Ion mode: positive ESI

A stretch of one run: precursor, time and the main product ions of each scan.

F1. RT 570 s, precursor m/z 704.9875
283.2566 100
702.5132 89
702.9739 75
648.4536 67
702.7214 65
137.1077 62
153.0980 56
688.7283 53
140.0738 51
367.2081 51

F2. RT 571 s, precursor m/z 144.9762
121.9656 100
131.9625 15
131.9460 8
123.9634 5
122.9696 5
116.9671 4

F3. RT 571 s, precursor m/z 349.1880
349.1862 100
148.1171 6
347.1564 6
291.1620 5
275.1401 5
347.2736 5
347.0941 4
347.1294 4
237.0974 4
333.2042 4

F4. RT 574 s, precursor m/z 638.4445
638.4382 100
635.4112 17
283.2694 16
382.4290 13
635.9754 13
636.4365 13
389.3215 13
496.7814 12
238.1523 11
400.1015 11

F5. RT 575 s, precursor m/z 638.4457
638.4504 100
230.1162 19
624.7560 15
636.4704 15
397.0564 12
411.0266 11
244.1698 11
477.3085 11
288.1097 10
284.2650 9

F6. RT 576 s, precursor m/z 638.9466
638.9444 100
635.9487 14
637.2949 10
636.4666 10
602.5811 9
179.0685 8
179.1189 8
527.3630 8
240.1596 7
409.2196 7

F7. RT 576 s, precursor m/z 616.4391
475.9958 100
540.0078 95
616.4307 67
477.9909 62
245.9400 45
212.9117 43
329.9567 42
558.0153 41
393.9792 39
413.9783 38

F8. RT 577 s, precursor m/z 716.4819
716.4876 100
713.7363 16
714.8323 15
682.4697 13
175.1329 10
269.2194 10
137.1095 10
382.0098 10
612.3887 10
702.7363 9

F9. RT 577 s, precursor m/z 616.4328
540.0065 100
616.4368 93
331.9531 50
393.9734 49
413.9786 47
475.9933 46
267.9408 45
226.9747 45
558.0155 44
269.9339 40

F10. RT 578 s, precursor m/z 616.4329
540.0031 100
616.4321 57
245.9355 55
477.9875 53
287.9483 50
349.9658 38
290.9259 37
475.9964 37
247.9362 35
229.9231 28

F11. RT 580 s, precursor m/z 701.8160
701.8126 100
303.2206 14
99.0810 13
629.4526 13
306.1871 12
417.2810 11
667.8088 11
332.9735 10
369.7957 10
525.3668 10

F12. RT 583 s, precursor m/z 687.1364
687.1371 100
685.4341 16
685.4734 15
312.2097 13
526.3640 11
99.0798 11
363.9207 11
685.5579 10
679.4691 9
208.1351 9

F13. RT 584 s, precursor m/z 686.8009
686.8007 100
117.0911 15
361.2371 10
657.1606 10
680.2921 9
193.0886 9
682.9854 9
97.0624 8
123.0399 8
562.8960 8

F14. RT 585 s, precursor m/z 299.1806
299.1818 100
98.0739 13
132.9905 10
133.0838 7
139.0731 7
227.0441 7
254.1809 7
258.2669 7
115.0700 6
275.2558 6

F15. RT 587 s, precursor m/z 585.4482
585.4489 100
583.3658 4
333.1665 4
190.8970 3
583.4213 3
250.8635 3
540.0397 3
357.0089 3
420.2375 3
265.0959 2

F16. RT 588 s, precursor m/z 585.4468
585.4491 100
583.2599 7
137.0597 5
583.4440 5
181.0856 4
177.1076 4
186.1227 4
319.1082 4
410.7747 4
203.9690 3

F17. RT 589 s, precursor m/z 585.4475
585.4504 100
211.1243 8
529.3924 5
204.9873 5
284.8255 5
249.1054 5
301.0059 4
380.8336 4
113.0220 4
254.2442 4

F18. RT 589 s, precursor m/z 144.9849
121.9648 100
131.9606 12
133.9619 7
123.9629 4
102.9561 2
116.9714 2
103.9495 2
74.9349 2

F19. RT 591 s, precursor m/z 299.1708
283.1908 100
253.1732 72
254.1761 66
243.2118 58
111.0440 40
282.2778 40
197.1174 34

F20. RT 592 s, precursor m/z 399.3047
399.3092 100
378.0025 15
115.9635 7
368.0054 7
357.9968 6
387.0066 5
397.2927 5
230.9264 4
267.1043 4
378.2478 3

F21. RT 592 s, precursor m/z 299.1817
299.1834 100
253.1824 10
123.1157 8
176.9063 7
131.0488 6
253.9027 6
180.1240 6
281.1623 6
117.0984 5
226.1297 5

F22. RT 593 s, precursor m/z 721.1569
721.1552 100
719.5042 16
718.5113 15
685.4455 14
719.1812 14
117.0943 13
642.0131 13
619.0627 12
719.3593 11
468.3031 11

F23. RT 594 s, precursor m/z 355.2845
355.2817 100
353.2610 10
158.9907 5
218.1007 5
338.7601 5
181.0421 4
205.0923 4
283.2155 4
103.0734 4
172.0030 4

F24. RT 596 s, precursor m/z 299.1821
299.1808 100
254.1752 12
135.0868 12
297.2498 10
90.9808 9
169.1307 9
89.0591 7
195.1000 7
235.1142 7
253.1794 6

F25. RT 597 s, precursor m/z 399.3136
399.3079 100
115.9668 10
397.3501 7
248.9160 5
389.7087 5
243.9416 5
275.2114 4
337.1256 3
378.0016 3
131.0630 3

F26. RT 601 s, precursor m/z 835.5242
173.0782 100
833.2307 24
174.0806 19
833.5796 14
722.2239 11
833.5529 11
307.9543 10
804.7695 10
431.2803 9
822.5484 9

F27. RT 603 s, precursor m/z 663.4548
663.4568 100
495.2646 44
607.3933 34
551.3290 27
439.1999 27
327.0800 25
552.3281 12
496.2703 11
383.1409 11
384.1464 10

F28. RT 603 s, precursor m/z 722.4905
685.4391 100
686.4395 43
663.4484 16
439.2024 11
720.8267 10
664.4463 8
551.3275 7
440.2046 7
495.2649 6
608.4006 6

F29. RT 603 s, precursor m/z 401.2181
399.3056 100
352.6793 18
378.0082 17
353.6805 14
353.1890 12
357.9935 12
376.9963 6
360.6957 6
153.9803 6
126.9559 6

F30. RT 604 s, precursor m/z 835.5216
173.0763 100
833.5508 15
174.0833 12
685.4354 12
833.2216 9
784.5215 8
832.5594 7
117.0809 6
832.9272 6
804.5574 6

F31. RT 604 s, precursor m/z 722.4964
685.4379 100
686.4369 29
495.2672 10
664.4644 9
551.3328 9
439.1974 9
663.4525 8
687.4436 8
607.3830 7
720.8411 5

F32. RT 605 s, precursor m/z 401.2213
399.3086 100
352.6786 22
378.0061 16
367.9982 10
387.0102 9
117.9597 9
377.0030 8
357.9987 6
353.1765 5
294.9447 5

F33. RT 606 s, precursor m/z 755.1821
755.1846 100
316.7209 14
751.7598 13
751.9697 13
401.8600 12
233.1904 11
753.5134 11
709.4858 10
751.5234 10
685.4382 10

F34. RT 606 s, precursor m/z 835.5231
173.0789 100
833.5695 14
832.8966 13
305.8908 6
173.1870 6
649.4335 6
512.9980 6
259.1595 6
329.1925 5
832.1052 5

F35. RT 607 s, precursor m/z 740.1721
740.1682 100
738.5117 14
294.9882 12
685.4407 10
246.9103 10
543.3146 9
669.0693 9
737.1658 9
101.0884 8
358.1512 8

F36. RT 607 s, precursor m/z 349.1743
347.1715 100
177.1254 72
233.0989 57
159.0917 55
319.1122 48
250.1592 45
347.0679 45
148.0712 40

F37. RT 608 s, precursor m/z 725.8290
685.4377 100
686.4360 27
687.4412 14
663.4620 6
495.2641 5
664.4935 5
551.3237 4
608.4079 4
725.8253 4
173.0752 3

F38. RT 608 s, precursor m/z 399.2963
397.2871 100
131.0756 89
397.0355 47
341.1465 46
225.1167 43
289.0918 42
335.2252 39
347.9923 39
353.1873 39
248.0336 37

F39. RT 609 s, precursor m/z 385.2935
385.2923 100
383.2822 16
80.9463 13
118.9732 10
189.0877 10
383.2010 9
182.9759 8
315.1854 8
383.3112 8
185.9876 6

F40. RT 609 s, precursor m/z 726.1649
685.4357 100
686.4385 59
687.4373 20
726.1603 14
663.4493 10
723.4982 9
439.2123 8
664.4702 8
225.1752 7
186.1240 6

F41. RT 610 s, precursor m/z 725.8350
685.4345 100
725.8309 64
686.4450 56
663.4478 17
687.4410 16
723.5027 15
555.0385 10
495.2692 9
723.3530 9
685.9374 9

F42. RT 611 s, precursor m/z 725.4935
685.4395 100
686.4366 35
725.4940 22
664.4539 9
723.8441 7
721.4882 7
663.4471 6
723.6786 6
621.7565 6
547.9934 6

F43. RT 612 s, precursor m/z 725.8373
725.8279 100
685.4374 72
686.4413 37
724.1804 16
723.5025 11
467.2864 10
467.8165 9
687.4417 9
724.0406 9
702.5673 8

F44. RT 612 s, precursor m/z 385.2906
385.2910 100
383.2733 27
383.3228 13
216.9196 10
159.1142 9
137.0569 7
330.9420 7
149.0931 7
98.0574 6
230.8808 6

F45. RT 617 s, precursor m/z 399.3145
378.0031 100
397.2923 62
367.9986 56
357.9958 32
387.0061 31
378.9970 23
135.0034 22
115.9659 22
397.2209 15
377.0030 13

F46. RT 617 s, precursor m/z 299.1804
299.1844 100
253.1756 15
90.9768 7
162.9731 7
85.9943 6
297.1509 6
185.0088 5
276.0778 5

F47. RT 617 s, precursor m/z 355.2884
353.3535 100
353.1926 71
217.0788 28
217.1031 27
175.0239 26
190.8990 26
287.1284 26
219.0567 24
311.9861 24
262.9488 23

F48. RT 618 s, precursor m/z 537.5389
537.5320 100
282.2777 56
283.2782 16
300.3123 13
281.2910 9
354.8202 9
203.0542 9
302.3327 8
270.9683 7
299.3025 7

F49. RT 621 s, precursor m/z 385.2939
385.2923 100
383.2781 17
383.1576 11
383.2134 11
311.1059 8
121.0624 7
225.0799 7
368.3538 7
163.9418 7
80.9489 6

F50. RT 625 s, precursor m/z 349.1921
347.1848 100
347.1513 82
347.3342 69
151.0935 47
347.0293 42
320.1605 38
322.9281 36

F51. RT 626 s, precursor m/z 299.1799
299.1826 100
129.9872 11
135.0178 8
283.1490 7
173.0763 7
258.9677 6
185.0992 6
297.1633 6
96.9183 6
115.9591 6

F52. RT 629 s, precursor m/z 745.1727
745.1760 100
743.4922 13
742.9814 11
495.8246 10
742.1677 10
742.4890 9
742.3574 8
572.6588 8
90.9747 8
742.8639 7

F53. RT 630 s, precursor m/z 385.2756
383.2816 100
135.0036 45
251.0069 44
299.1153 37
201.9697 34
218.1248 34
236.9300 34
198.0805 30
139.0583 29
279.1702 29
